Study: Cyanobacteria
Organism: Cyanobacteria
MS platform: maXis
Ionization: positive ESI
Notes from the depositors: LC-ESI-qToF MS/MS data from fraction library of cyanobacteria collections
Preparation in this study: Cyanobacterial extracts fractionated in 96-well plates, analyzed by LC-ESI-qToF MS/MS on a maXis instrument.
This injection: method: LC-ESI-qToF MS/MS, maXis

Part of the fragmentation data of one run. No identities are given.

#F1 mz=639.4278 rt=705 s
peaks = [(114.065,399),(123.080,448),(156.105,456),(173.079,631),(228.059,431),(255.076,431),(259.130,416),(278.253,456),(283.274,999),(298.239,416),(311.296,448),(427.216,416),(430.927,431),(436.863,399),(447.295,424),(454.328,431),(470.372,471),(477.728,408),(494.567,439),(598.530,479),(636.468,623),(637.503,959)]

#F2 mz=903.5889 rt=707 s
peaks = [(226.952,901),(305.175,331),(306.170,322),(430.923,504),(482.527,364),(492.251,490),(495.573,336),(515.234,327),(519.249,532),(520.244,999),(549.477,327),(566.871,434),(574.260,411),(576.250,313),(607.297,364),(608.288,313),(620.515,527),(621.532,593),(634.873,444),(770.858,336),(901.543,429),(901.643,663)]

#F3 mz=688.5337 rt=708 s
peaks = [(109.066,60),(261.071,55),(295.951,56),(391.305,65),(442.302,55),(489.804,54),(548.355,56),(549.475,162),(550.481,95),(580.237,54),(580.386,56),(597.472,57),(608.575,55),(617.518,121),(619.514,73),(620.519,999),(621.521,523),(622.526,186),(642.481,59),(682.473,71),(684.426,102),(685.437,70)]

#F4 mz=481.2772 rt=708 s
peaks = [(243.946,308),(254.285,561),(312.333,301),(413.216,281),(415.034,246),(416.153,274),(424.252,253),(440.459,281),(441.293,999),(442.307,294),(453.387,335),(457.199,342),(464.510,281),(465.471,267),(477.788,322),(478.785,459),(479.171,267),(479.272,260),(479.394,274),(479.427,329),(479.495,301),(479.544,411)]

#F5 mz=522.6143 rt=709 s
peaks = [(125.107,415),(150.123,442),(163.152,389),(184.895,822),(240.275,398),(243.962,407),(254.283,539),(270.322,742),(278.250,371),(282.330,380),(298.343,468),(312.320,680),(340.359,592),(451.466,371),(457.348,371),(464.518,990),(465.531,999),(481.706,513),(519.324,371),(519.443,389),(520.303,380),(520.585,698)]

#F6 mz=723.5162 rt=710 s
peaks = [(122.096,36),(146.981,41),(226.953,39),(358.254,36),(373.108,38),(419.278,539),(420.276,173),(447.909,38),(499.246,999),(500.252,413),(500.316,51),(501.250,139),(611.369,541),(612.372,215),(613.377,96),(685.432,90),(686.441,39),(719.469,35),(719.828,50),(721.507,65),(721.560,66),(721.673,37)]

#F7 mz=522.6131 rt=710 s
peaks = [(232.145,331),(243.243,299),(250.238,312),(253.161,337),(270.316,687),(307.162,286),(320.868,325),(368.210,325),(390.271,363),(411.355,369),(421.230,299),(456.336,395),(457.263,286),(464.516,687),(465.521,388),(479.491,325),(481.475,286),(482.532,325),(489.506,293),(520.578,999),(520.829,318),(520.935,344)]

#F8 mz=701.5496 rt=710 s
peaks = [(122.124,187),(158.963,215),(206.140,184),(226.951,999),(227.969,173),(294.945,198),(312.295,187),(337.174,184),(359.327,194),(362.933,381),(408.467,177),(430.926,780),(498.903,264),(566.881,177),(587.463,177),(615.444,180),(628.167,187),(653.416,201),(698.488,274),(698.983,330),(699.499,284),(699.510,208)]

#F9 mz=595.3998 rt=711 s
peaks = [(97.102,358),(113.062,288),(202.042,300),(251.249,300),(265.974,294),(277.236,294),(278.245,353),(283.307,294),(303.260,435),(308.279,294),(324.293,999),(325.281,300),(325.316,370),(334.207,306),(342.294,541),(464.510,482),(492.553,429),(494.581,341),(562.521,347),(568.908,317),(580.530,541),(593.524,447)]

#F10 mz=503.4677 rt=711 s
peaks = [(191.178,313),(221.202,559),(222.167,347),(226.959,380),(228.095,333),(247.104,413),(254.149,360),(263.209,433),(265.961,366),(267.163,366),(422.996,326),(457.263,320),(460.444,466),(465.403,406),(496.826,347),(500.394,366),(500.429,473),(501.248,393),(501.272,380),(501.312,500),(501.381,999),(501.519,473)]

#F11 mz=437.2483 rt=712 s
peaks = [(133.982,538),(149.021,832),(153.052,487),(183.208,576),(184.890,999),(193.114,666),(214.215,461),(242.256,551),(301.211,474),(321.138,474),(329.181,564),(354.074,666),(369.170,576),(371.164,781),(385.397,487),(394.207,615),(396.398,461),(399.207,538),(434.289,564),(434.372,564),(435.281,474),(435.364,474)]

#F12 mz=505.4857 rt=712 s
peaks = [(151.117,375),(200.107,356),(221.203,281),(232.982,293),(235.216,318),(263.206,999),(264.213,287),(320.869,300),(322.277,312),(371.174,412),(371.201,375),(400.234,287),(424.076,331),(437.233,493),(438.226,412),(474.858,393),(476.820,287),(478.448,281),(488.477,312),(503.279,393),(503.328,312),(503.451,705)]

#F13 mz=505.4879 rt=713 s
peaks = [(107.962,199),(141.131,186),(186.142,212),(187.071,207),(221.202,335),(235.210,648),(259.915,190),(263.214,999),(274.862,267),(291.251,207),(292.253,220),(364.102,195),(411.270,203),(417.428,199),(441.286,335),(442.298,284),(459.320,203),(461.386,190),(477.437,313),(503.267,275),(503.355,318),(503.451,546)]

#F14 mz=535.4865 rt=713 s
peaks = [(107.070,257),(108.090,306),(183.022,284),(226.954,464),(252.275,284),(263.171,289),(266.983,257),(282.308,251),(303.266,355),(305.247,246),(310.346,311),(326.080,268),(484.426,257),(491.421,262),(497.372,398),(515.489,251),(516.352,246),(532.465,426),(532.545,606),(533.367,999),(533.473,879),(533.549,584)]

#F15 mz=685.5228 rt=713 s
peaks = [(136.116,168),(179.107,104),(226.941,133),(271.082,110),(276.196,108),(287.009,104),(287.205,102),(289.180,121),(289.204,110),(290.185,102),(329.205,110),(360.025,100),(382.189,127),(403.272,118),(498.898,129),(549.488,261),(617.509,643),(618.507,382),(639.538,118),(643.556,106),(682.459,188),(683.437,999)]

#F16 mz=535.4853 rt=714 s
peaks = [(108.079,115),(122.097,117),(212.176,113),(226.953,338),(304.281,107),(308.250,113),(318.803,113),(332.139,117),(362.938,111),(366.146,166),(398.083,109),(470.290,158),(492.547,115),(516.618,117),(530.515,117),(531.532,190),(532.367,127),(532.470,999),(533.359,269),(533.403,182),(533.470,635),(533.550,117)]

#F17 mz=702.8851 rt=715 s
peaks = [(158.964,589),(164.086,305),(176.076,263),(226.951,999),(237.185,294),(249.973,274),(307.088,284),(330.177,289),(362.925,447),(364.937,294),(401.850,274),(401.942,284),(430.915,936),(441.308,326),(478.317,489),(481.277,326),(498.896,563),(566.295,316),(566.885,326),(699.486,405),(699.752,268),(700.607,479)]

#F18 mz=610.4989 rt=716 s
peaks = [(130.162,506),(150.128,265),(151.013,265),(209.152,333),(217.113,278),(226.950,338),(282.318,356),(336.937,401),(362.914,379),(379.285,283),(492.558,278),(542.452,265),(571.457,575),(571.557,287),(572.469,406),(574.427,301),(576.930,315),(607.432,999),(607.493,543),(608.430,794),(608.478,666),(608.614,319)]

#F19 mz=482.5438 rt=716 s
peaks = [(222.163,215),(226.257,206),(240.270,306),(243.259,215),(254.281,660),(255.288,206),(256.960,206),(259.290,206),(269.316,282),(286.321,220),(297.332,468),(324.362,206),(364.200,296),(376.195,201),(441.295,999),(446.256,220),(448.271,277),(454.997,225),(464.510,282),(465.528,554),(480.519,397),(480.553,382)]

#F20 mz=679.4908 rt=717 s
peaks = [(130.001,77),(226.951,63),(253.141,62),(253.226,68),(263.170,112),(268.161,76),(375.247,340),(375.297,64),(437.211,68),(455.213,999),(456.218,181),(457.223,111),(567.342,133),(568.344,90),(612.466,64),(632.478,60),(641.956,70),(663.450,60),(676.523,93),(677.404,77),(677.484,99),(677.544,139)]

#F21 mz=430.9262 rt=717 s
peaks = [(90.979,70),(111.116,93),(129.987,63),(150.098,66),(158.966,176),(195.067,73),(216.135,64),(226.950,999),(227.950,124),(228.956,57),(245.081,60),(259.111,60),(294.925,92),(301.162,60),(311.293,159),(312.303,73),(362.929,63),(375.201,73),(415.249,77),(428.304,64),(428.362,67),(429.320,171)]

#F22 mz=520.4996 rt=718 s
peaks = [(180.115,67),(194.129,64),(208.145,69),(222.161,78),(226.956,67),(236.175,67),(260.214,186),(270.320,182),(278.227,548),(280.237,628),(281.237,99),(296.235,158),(297.232,88),(298.225,69),(362.310,64),(456.428,132),(464.515,74),(474.442,999),(475.448,363),(476.445,86),(492.451,97),(518.378,84)]

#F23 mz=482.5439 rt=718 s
peaks = [(173.129,279),(220.176,263),(240.281,542),(243.939,279),(254.287,489),(255.289,452),(258.284,442),(273.100,237),(283.323,284),(284.282,237),(296.330,399),(316.163,273),(384.362,242),(388.159,268),(441.293,999),(442.305,594),(464.514,526),(465.338,252),(465.520,410),(479.251,378),(479.333,258),(480.518,605)]

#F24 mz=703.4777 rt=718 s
peaks = [(158.964,360),(169.044,126),(226.952,999),(227.954,186),(247.206,126),(250.187,133),(255.047,131),(293.250,131),(359.301,117),(362.925,275),(381.439,121),(430.915,293),(431.911,172),(498.908,142),(566.866,117),(575.345,121),(619.386,117),(658.479,147),(684.569,117),(700.562,179),(701.534,655),(701.614,167)]

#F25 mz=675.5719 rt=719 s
peaks = [(198.057,78),(235.127,147),(236.136,132),(263.161,248),(291.193,129),(349.261,97),(375.250,240),(376.257,92),(377.250,77),(401.942,80),(404.923,76),(455.217,999),(456.215,188),(515.900,94),(542.465,130),(543.502,94),(567.341,185),(571.458,81),(610.466,76),(672.612,102),(673.500,139),(673.607,80)]

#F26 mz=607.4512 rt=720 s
peaks = [(129.985,246),(151.010,229),(265.966,216),(292.209,125),(302.219,165),(345.209,123),(347.225,156),(347.248,165),(469.943,194),(506.386,150),(520.563,260),(541.325,128),(542.463,704),(543.479,132),(571.456,999),(572.462,449),(573.433,198),(573.487,213),(604.496,889),(605.297,165),(605.430,257),(605.500,517)]

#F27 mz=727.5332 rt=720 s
peaks = [(160.077,235),(226.955,417),(292.222,249),(320.272,266),(391.305,213),(467.155,222),(485.381,231),(641.476,257),(642.486,417),(659.466,289),(681.470,289),(685.434,999),(686.440,812),(723.478,520),(724.499,440),(724.550,320),(724.643,231),(725.400,235),(725.495,768),(725.586,218),(725.635,222),(725.814,249)]

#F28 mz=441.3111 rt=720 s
peaks = [(134.106,382),(171.013,382),(239.239,441),(259.210,431),(267.123,519),(275.113,441),(283.183,470),(290.257,470),(315.106,519),(335.950,353),(341.185,353),(359.153,392),(367.293,500),(371.159,999),(377.227,412),(400.217,412),(409.387,372),(435.845,382),(438.237,431),(438.782,862),(439.241,568),(439.491,412)]

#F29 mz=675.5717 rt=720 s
peaks = [(180.074,214),(226.950,220),(235.132,362),(249.147,248),(258.106,220),(265.957,355),(347.249,238),(349.256,276),(349.278,338),(392.939,210),(455.215,999),(456.219,255),(469.919,258),(542.466,207),(545.350,227),(567.340,234),(608.436,217),(642.925,289),(671.592,241),(672.539,362),(673.487,713),(673.627,400)]

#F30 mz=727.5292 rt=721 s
peaks = [(136.113,79),(182.987,92),(319.236,76),(362.923,187),(486.182,77),(494.566,82),(641.458,192),(642.454,88),(642.493,92),(679.559,94),(685.433,999),(685.558,77),(686.437,891),(687.435,186),(695.899,97),(723.491,106),(724.499,180),(725.440,112),(725.490,149),(725.538,165),(725.602,107),(725.645,116)]
